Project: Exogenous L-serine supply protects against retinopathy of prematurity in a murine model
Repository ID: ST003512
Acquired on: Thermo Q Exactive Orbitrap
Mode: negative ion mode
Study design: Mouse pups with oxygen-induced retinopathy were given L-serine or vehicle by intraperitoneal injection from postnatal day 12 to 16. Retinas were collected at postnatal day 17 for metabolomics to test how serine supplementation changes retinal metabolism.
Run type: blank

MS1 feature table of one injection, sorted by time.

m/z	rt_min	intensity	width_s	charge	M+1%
130.0860	0.08	3.7e4	7	-	-
120.0653	0.11	3.8e4	7	-	-
114.0548	0.11	3.7e4	7	-	-
92.0463	0.11	2.8e4	6	-	-
208.9334	0.15	1.9e4	10	-	-
163.1115	0.15	1.9e4	11	-	-
176.9280	0.15	1.8e4	26	-	-
137.0262	0.15	1.5e4	38	-	-
234.9313	0.15	1.4e4	11	-	-
205.1584	0.15	8.5e3	7	-	-
159.0081	0.15	7.6e3	8	-	-
499.1487	0.17	3.6e4	24	-	-
513.1643	0.17	3.2e4	20	-	-
293.8901	0.17	1.8e4	22	-	-
134.9718	0.17	1.6e4	19	-	-
197.9926	0.17	1.4e4	11	-	-
370.8678	0.17	1.3e4	18	-	-
334.9377	0.17	1.2e4	8	-	-
234.9205	0.17	1.0e4	18	-	-
254.9057	0.17	9.7e3	15	-	-
294.8873	0.17	9.4e3	8	-	-
272.8822	0.17	8.7e3	11	-	-
187.1074	0.17	8.7e3	7	-	-
156.9428	0.20	2.4e4	38	-	-
195.9046	0.20	1.6e4	18	-	-
235.9525	0.20	1.5e4	10	-	-
221.0296	0.20	1.4e4	16	-	-
86.0316	0.20	1.3e4	15	-	-
332.8829	0.20	1.1e4	7	-	-
283.0302	0.20	7.9e3	8	-	-
96.9836	0.23	2.4e4	16	-	-
118.9921	0.23	1.1e4	8	-	-
221.7626	0.23	1.0e4	8	-	-
573.8258	0.23	7.8e3	7	-	-
114.9126	0.23	5.5e3	7	-	-
207.0109	0.25	1.8e4	35	-	-
178.9824	0.25	1.7e4	35	-	-
172.9152	0.25	8.3e3	10	-	-
313.1635	0.27	3.7e4	147	-	-
256.9601	0.27	1.9e4	38	-	-
139.0057	0.27	1.7e4	30	-	-
150.9965	0.27	1.4e4	24	-	-
120.0316	0.27	1.3e4	8	-	-
84.4574	0.27	1.3e4	23	-	-
486.1352	0.27	9.3e3	8	-	-
156.0401	0.29	1.2e4	7	-	-
76.0028	0.31	1.7e4	17	-	-
146.0476	0.31	1.1e4	5	-	-
135.9437	0.34	1.4e4	26	-	-
132.0287	0.36	1.6e4	12	-	-
145.0586	0.36	1.4e4	17	-	-
294.1100	0.40	1.6e4	12	-	-
147.0743	0.40	1.6e4	12	-	-
88.4652	0.40	1.6e4	32	-	-
284.1255	0.40	1.4e4	12	-	-
69.8991	0.40	1.4e4	19	-	-
242.0671	0.40	1.3e4	12	-	-
76.9810	0.40	1.0e4	32	-	-
336.8974	0.43	3.8e4	56	-	-
128.9661	0.43	3.1e4	43	-	-
78.3640	0.43	2.0e4	13	-	-
267.2320	0.43	1.7e4	25	-	-
115.0136	0.43	1.4e4	13	-	-
233.9836	0.43	1.3e4	23	-	-
203.1038	0.43	1.3e4	11	-	-
143.0476	0.43	1.3e4	12	-	-
178.0972	0.43	1.2e4	15	-	-
195.0512	0.43	9.9e3	7	-	-
271.1304	0.45	1.7e4	27	-	-
127.8959	0.45	1.4e4	11	-	-
265.1198	0.45	1.4e4	12	-	-
204.0515	0.45	1.4e4	9	-	-
209.0820	0.45	1.3e4	8	-	-
283.1773	0.45	1.1e4	12	-	-
255.1588	0.45	9.1e3	24	-	-
176.0451	0.47	3.7e4	53	-	-
83.0374	0.47	2.2e4	19	-	-
151.0247	0.47	1.5e4	17	-	-
186.0852	0.47	1.5e4	41	-	-
129.0318	0.47	1.5e4	13	-	-
145.0385	0.47	1.3e4	11	-	-
139.0134	0.47	1.3e4	12	-	-
232.1194	0.47	1.2e4	13	-	-
150.0488	0.47	1.2e4	11	-	-
162.0294	0.49	2.8e4	19	-	-
106.0476	0.49	2.7e4	16	-	-
153.0768	0.49	1.4e4	7	-	-
162.0852	0.49	1.2e4	11	-	-
145.0189	0.51	1.1e4	16	-	-
161.0536	0.56	1.0e4	8	-	-
279.2320	0.58	2.0e4	35	-	-
205.8658	0.58	1.8e4	35	-	-
396.8640	0.58	1.7e4	31	-	-
263.1039	0.58	1.7e4	7	-	-
221.7690	0.58	1.5e4	9	-	-
309.1521	0.58	1.5e4	7	-	-
82.9529	0.58	1.4e4	17	-	-
119.0475	0.60	3.0e4	50	-	-
282.2510	0.60	2.8e4	28	-	-
195.0874	0.60	2.3e4	32	-	-
78.3634	0.60	2.1e4	66	-	-
267.2320	0.60	2.0e4	8	-	-
236.0930	0.60	1.8e4	86	-	-
168.0401	0.60	1.7e4	8	-	-
84.4567	0.60	1.5e4	15	-	-
462.1852	0.60	1.5e4	28	-	-
78.3333	0.60	1.4e4	33	-	-
158.0584	0.60	9.9e3	11	-	-
201.0962	0.65	1.5e4	31	-	-
143.0475	0.65	1.4e4	8	-	-
134.8635	0.65	9.8e3	9	-	-
218.0671	0.67	3.7e4	46	-	-
94.9628	0.67	3.6e4	28	-	-
121.0268	0.67	2.7e4	36	-	-
234.0985	0.67	2.6e4	45	-	-
96.0442	0.67	2.5e4	85	-	-
573.8314	0.67	1.7e4	9	-	-
353.8609	0.67	1.6e4	48	-	-
171.0299	0.67	1.5e4	21	-	-
279.5953	0.67	1.2e4	44	-	-
253.0833	0.71	3.3e4	40	-	-
256.0942	0.71	2.7e4	68	-	-
276.0993	0.71	1.9e4	37	-	-
153.0766	0.71	1.6e4	8	-	-
145.0393	0.71	1.4e4	15	-	-
151.0499	0.73	3.8e4	58	-	-
251.1040	0.73	3.8e4	33	-	-
219.0876	0.73	3.7e4	20	-	-
123.0299	0.73	3.7e4	41	-	-
139.0611	0.73	3.7e4	135	-	-
222.0774	0.73	3.7e4	19	-	-
231.0988	0.73	3.6e4	34	-	-
238.0835	0.73	3.5e4	36	-	-
282.1100	0.73	3.5e4	33	-	-
119.0430	0.73	3.5e4	48	-	-
160.0695	0.73	3.5e4	102	-	-
94.0034	0.73	3.3e4	62	-	-
167.0561	0.73	3.3e4	90	-	-
267.0990	0.73	3.3e4	66	-	-
131.0601	0.73	3.3e4	48	-	-
264.0993	0.73	3.2e4	49	-	-
253.1197	0.73	3.1e4	15	-	-
126.0659	0.73	3.0e4	19	-	-
205.1081	0.73	3.0e4	23	-	-
280.1307	0.73	3.0e4	11	-	-
246.0985	0.73	3.0e4	30	-	-
244.0829	0.73	2.9e4	30	-	-
250.0835	0.73	2.9e4	20	-	-
212.0565	0.73	2.9e4	45	-	-
254.1149	0.73	2.8e4	36	-	-
143.0811	0.73	2.8e4	15	-	-
244.0941	0.73	2.8e4	13	-	-
230.0672	0.73	2.7e4	34	-	-
228.0992	0.73	2.7e4	16	-	-
192.0766	0.73	2.7e4	95	-	-
185.0568	0.73	2.7e4	28	-	-
208.0616	0.73	2.7e4	25	-	-
294.1100	0.73	2.6e4	28	-	-
185.0693	0.73	2.6e4	35	-	-
239.0675	0.73	2.6e4	42	-	-
273.1096	0.73	2.5e4	12	-	-
245.1144	0.73	2.4e4	16	-	-
110.0710	0.73	2.4e4	70	-	-
203.0674	0.73	2.4e4	13	-	-
241.1195	0.73	2.4e4	23	-	-
235.0726	0.73	2.4e4	12	-	-
296.1255	0.73	2.3e4	34	-	-
284.1256	0.73	2.3e4	46	-	-
242.0785	0.73	2.2e4	44	-	-
281.1146	0.73	2.1e4	25	-	-
206.1034	0.73	2.1e4	16	-	-
204.0514	0.73	2.1e4	33	-	-
257.0782	0.73	2.0e4	25	-	-
231.0876	0.73	1.9e4	33	-	-
245.0782	0.73	1.8e4	9	-	-
203.1037	0.73	1.8e4	25	-	-
88.4663	0.73	1.7e4	20	-	-
216.0515	0.73	1.6e4	52	-	-
102.0085	0.73	1.6e4	13	-	-
166.0972	0.73	1.6e4	16	-	-
205.0831	0.73	1.5e4	25	-	-
260.1143	0.73	1.5e4	20	-	-
92.0401	0.73	1.5e4	12	-	-
256.0830	0.73	1.5e4	13	-	-
167.0349	0.73	1.4e4	19	-	-
88.8887	0.73	1.4e4	12	-	-
134.0059	0.73	1.3e4	12	-	-
229.1083	0.73	1.2e4	12	-	-
192.0957	0.73	1.2e4	16	-	-
145.0821	0.73	1.1e4	29	-	-
93.0275	0.76	3.3e4	36	-	-
120.0428	0.76	3.2e4	65	-	-
83.0373	0.76	2.8e4	30	-	-
91.0445	0.76	1.8e4	35	-	-
97.0031	0.78	3.3e4	40	-	-
203.0562	0.78	3.2e4	89	-	-
135.0379	0.78	2.5e4	52	-	-
180.0401	0.78	2.1e4	20	-	-
112.0139	0.78	2.1e4	32	-	-
168.0401	0.78	2.0e4	15	-	-
182.0557	0.78	2.0e4	13	-	-
209.0568	0.78	1.9e4	49	-	-
128.0340	0.78	1.7e4	16	-	-
91.0126	0.78	1.5e4	16	-	-
247.0938	0.78	1.5e4	25	-	-
132.0189	0.80	3.2e4	33	-	-
206.0671	0.80	3.0e4	88	-	-
181.0718	0.80	2.7e4	75	-	-
150.0488	0.80	1.7e4	26	-	-
117.0274	0.80	1.1e4	19	-	-
137.0536	0.82	3.7e4	78	-	-
165.0404	0.82	3.1e4	72	-	-
83.0100	0.82	2.6e4	44	-	-
153.0656	0.82	2.2e4	154	-	-
283.1302	0.82	1.2e4	19	-	-
196.9707	0.87	1.2e4	20	-	-
187.1672	0.87	1.2e4	22	-	-
177.0404	0.89	3.7e4	62	-	-
174.0407	0.89	3.3e4	156	-	-
227.0675	0.89	3.2e4	52	-	-
190.0802	0.89	2.6e4	61	-	-
84.4574	0.89	2.5e4	38	-	-
279.2320	0.89	1.9e4	162	-	-
219.0987	0.89	1.9e4	20	-	-
125.0536	0.89	1.8e4	59	-	-
233.9835	0.89	1.6e4	26	-	-
131.0077	0.89	1.2e4	27	-	-
156.9392	0.91	2.7e4	13	-	-
96.0317	0.91	2.7e4	24	-	-
78.3642	0.91	2.2e4	45	-	-
280.0942	0.91	2.2e4	14	-	-
88.4657	0.91	2.1e4	65	-	-
145.0586	0.91	2.1e4	82	-	-
573.8181	0.91	1.9e4	8	-	-
129.0316	0.91	1.7e4	38	-	-
513.1637	0.91	1.7e4	8	-	-
245.0783	0.91	1.6e4	18	-	-
122.0471	0.91	1.2e4	16	-	-
254.0787	0.91	1.2e4	20	-	-
255.1580	0.91	1.2e4	8	-	-
235.9740	0.91	1.1e4	8	-	-
311.2946	0.93	1.4e4	10	-	-
323.1677	0.93	1.3e4	32	-	-
629.0845	0.93	1.3e4	5	-	-
78.3335	0.93	1.0e4	7	-	-
226.0916	0.96	2.4e4	56	-	-
291.1101	0.96	2.1e4	24	-	-
69.8989	0.96	2.0e4	36	-	-
134.0068	0.96	1.8e4	56	-	-
293.1259	0.96	1.6e4	42	-	-
115.5471	0.96	1.5e4	62	-	-
176.9279	0.96	1.5e4	9	-	-
158.0584	0.96	1.5e4	51	-	-
130.0270	0.96	1.3e4	13	-	-
131.0619	0.96	1.3e4	36	-	-
180.0765	0.98	3.4e4	127	-	-
152.0815	0.98	3.0e4	179	-	-
108.0441	0.98	2.8e4	28	-	-
123.0379	0.98	2.2e4	47	-	-
124.0584	0.98	2.1e4	180	-	-
254.1038	0.98	2.0e4	89	-	-
211.0613	0.98	1.7e4	21	-	-
82.0479	0.98	1.6e4	16	-	-
290.1149	0.98	9.6e3	10	-	-
168.0765	1.00	2.7e4	40	-	-
190.0609	1.00	2.6e4	77	-	-
109.0186	1.00	2.1e4	29	-	-
132.0302	1.00	1.9e4	49	-	-
156.0302	1.00	1.8e4	50	-	-
258.0986	1.00	1.7e4	44	-	-
145.0142	1.00	1.7e4	51	-	-
201.0517	1.00	1.6e4	9	-	-
120.0315	1.00	1.6e4	16	-	-
197.0456	1.00	1.5e4	9	-	-
263.1041	1.00	1.5e4	38	-	-
252.0880	1.00	1.3e4	24	-	-
214.1085	1.02	3.8e4	14	-	-
170.0710	1.02	3.8e4	28	-	-
179.0925	1.02	3.6e4	142	-	-
217.0719	1.02	3.5e4	59	-	-
125.0706	1.02	3.3e4	54	-	-
84.0443	1.02	3.2e4	114	-	-
188.0816	1.02	3.2e4	10	-	-
129.0444	1.02	3.0e4	37	-	-
270.1099	1.02	3.0e4	14	-	-
199.0976	1.02	2.8e4	48	-	-
217.1082	1.02	2.6e4	50	-	-
149.0342	1.02	2.6e4	86	-	-
199.0805	1.02	2.5e4	54	-	-
103.0289	1.02	2.5e4	39	-	-
278.1150	1.02	2.4e4	33	-	-
99.0551	1.02	2.2e4	59	-	-
227.0926	1.02	1.9e4	36	-	-
231.0877	1.02	1.8e4	5	-	-
211.0806	1.02	1.8e4	52	-	-
238.1088	1.02	1.8e4	17	-	-
221.1033	1.02	1.7e4	21	-	-
213.0963	1.02	1.6e4	17	-	-
462.1860	1.02	1.6e4	70	-	-
107.0628	1.02	1.1e4	8	-	-
82.9529	1.02	9.5e3	8	-	-
144.0427	1.04	3.8e4	48	-	-
207.0874	1.04	3.6e4	53	-	-
137.0706	1.04	3.2e4	85	-	-
215.1038	1.04	2.9e4	45	-	-
134.0458	1.04	2.8e4	85	-	-
249.0883	1.04	2.6e4	40	-	-
141.0192	1.04	2.5e4	42	-	-
202.1086	1.04	2.5e4	29	-	-
109.0598	1.04	2.2e4	18	-	-
147.0743	1.04	2.0e4	80	-	-
154.0397	1.04	2.0e4	10	-	-
85.0395	1.04	1.9e4	14	-	-
265.1197	1.04	1.8e4	29	-	-
271.1303	1.04	1.6e4	7	-	-
221.7775	1.04	1.6e4	10	-	-
826.3298	1.04	1.5e4	8	-	-
205.0912	1.04	1.4e4	27	-	-
209.0821	1.04	1.2e4	10	-	-
162.0407	1.06	2.6e4	17	-	-
84.4578	1.06	2.6e4	21	-	-
189.0405	1.06	2.5e4	50	-	-
195.0874	1.06	1.7e4	17	-	-
137.0820	1.06	1.5e4	17	-	-
102.0085	1.06	1.4e4	8	-	-
85.0031	1.09	1.2e4	12	-	-
192.0514	1.15	1.7e4	34	-	-
254.0787	1.15	1.2e4	10	-	-
682.8847	1.15	1.1e4	7	-	-
233.9231	1.20	2.1e4	39	-	-
327.1901	1.20	1.6e4	13	-	-
100.6543	1.20	1.6e4	12	-	-
221.0296	1.20	1.6e4	30	-	-
256.9602	1.20	1.5e4	28	-	-
255.1582	1.20	1.2e4	36	-	-
280.1308	1.22	2.3e4	13	-	-
573.8234	1.22	2.3e4	8	-	-
191.0755	1.22	2.1e4	100	-	-
137.0262	1.22	1.7e4	20	-	-
93.0194	1.22	1.6e4	23	-	-
276.0993	1.22	1.4e4	8	-	-
826.2956	1.22	1.4e4	7	-	-
231.0877	1.22	1.4e4	22	-	-
78.3332	1.22	1.2e4	41	-	-
255.3057	1.22	1.1e4	35	-	-
471.1175	1.22	1.1e4	15	-	-
370.8679	1.22	1.1e4	18	-	-
256.1194	1.22	1.1e4	11	-	-
172.0867	1.22	1.1e4	17	-	-
186.0854	1.24	1.4e4	12	-	-
258.0986	1.24	1.4e4	40	-	-
396.8642	1.24	1.3e4	15	-	-
96.0271	1.24	1.1e4	16	-	-
141.0655	1.26	2.8e4	122	-	-
75.0075	1.26	2.0e4	87	-	-
265.1197	1.26	1.8e4	23	-	-
221.7802	1.26	1.8e4	20	-	-
72.0078	1.26	1.7e4	8	-	-
311.2947	1.26	1.7e4	35	-	-
213.0963	1.26	1.4e4	27	-	-
109.0031	1.26	1.2e4	13	-	-
279.5950	1.26	1.1e4	9	-	-
102.0085	1.26	1.0e4	11	-	-
258.1099	1.28	1.8e4	80	-	-
134.0072	1.28	1.7e4	53	-	-
134.8639	1.28	1.6e4	19	-	-
203.1038	1.28	1.5e4	15	-	-
202.0803	1.28	1.4e4	11	-	-
629.0848	1.28	1.4e4	41	-	-
287.1255	1.28	1.3e4	11	-	-
119.0388	1.28	1.3e4	37	-	-
207.0109	1.30	1.9e4	96	-	-
139.0057	1.30	1.3e4	17	-	-
198.0410	1.33	1.3e4	10	-	-
76.9566	1.33	1.0e4	16	-	-
259.0940	1.35	2.2e4	23	-	-
83.0104	1.35	1.8e4	12	-	-
144.0189	1.35	1.8e4	15	-	-
153.0768	1.35	1.7e4	27	-	-
194.0923	1.35	1.1e4	10	-	-
154.0397	1.35	1.1e4	30	-	-
161.0535	1.35	9.8e3	11	-	-
94.9964	1.38	3.1e4	8	-	-
85.0395	1.38	1.9e4	13	-	-
221.7836	1.38	1.7e4	36	-	-
244.0942	1.38	1.2e4	8	-	-
216.0515	1.38	1.0e4	15	-	-
93.0446	1.40	3.2e4	54	-	-
106.0477	1.40	2.8e4	15	-	-
178.0972	1.40	2.1e4	112	-	-
120.0316	1.40	1.8e4	105	-	-
271.0941	1.40	1.6e4	33	-	-
132.0316	1.40	1.6e4	18	-	-
283.3495	1.42	9.2e3	14	-	-
245.0782	1.44	1.2e4	22	-	-
166.0801	1.44	1.0e4	10	-	-
258.9201	1.47	1.9e4	129	-	-
134.9717	1.47	1.6e4	7	-	-
143.0812	1.47	1.3e4	18	-	-
235.9524	1.47	1.2e4	11	-	-
